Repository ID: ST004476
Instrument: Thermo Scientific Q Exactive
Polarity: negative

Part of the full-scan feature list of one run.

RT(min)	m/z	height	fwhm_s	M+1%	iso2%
16.55	134.926	1.7e5	9	-	-
16.55	310.879	1.3e5	10	-	-
16.55	258.926	1.2e5	7	-	-
16.55	196.926	4.6e5	9	-	-
16.55	132.946	3.3e5	12	-	-
16.55	171.103	1.4e5	169	-	-
16.55	272.837	1.3e5	7	-	-
16.55	288.869	1.2e5	7	-	-
16.55	134.943	1.1e5	11	-	-
16.56	330.879	5.4e5	8	-	-
16.56	100.004	2.3e5	16	-	-
16.56	116.978	2.0e5	10	-	-
16.56	298.861	1.7e5	6	-	-
16.56	160.949	6.7e5	10	-	-
16.56	334.838	1.9e5	6	-	-
16.57	256.947	9.4e5	8	6	16
16.57	139.976	1.6e5	10	-	-
16.57	115.040	9.2e5	566	-	-
16.57	296.882	3.7e5	7	-	-
16.57	238.859	2.4e5	7	-	-
16.57	390.900	1.7e5	6	-	-
16.57	216.994	1.5e5	9	-	-
16.57	336.817	1.4e5	5	-	-
16.58	212.957	7.9e5	7	5	13
16.58	252.892	6.8e5	6	-	-
16.58	129.056	3.8e5	228	-	-
16.58	230.913	3.5e5	7	-	-
16.59	142.975	7.3e5	12	-	-
16.59	394.859	1.5e5	6	-	-
16.59	310.934	5.6e5	11	8	27
16.59	160.968	3.5e5	11	-	-
16.59	290.934	3.1e5	7	-	-
16.59	392.880	2.1e5	7	-	-
16.59	354.924	1.9e5	7	-	-
16.59	332.877	1.1e5	6	-	-
16.60	92.975	4.2e5	1	-	-
16.60	143.970	2.5e5	12	-	-
16.60	296.901	2.5e5	6	-	-
16.60	159.973	1.9e5	10	-	-
16.60	350.869	1.2e5	4	-	-
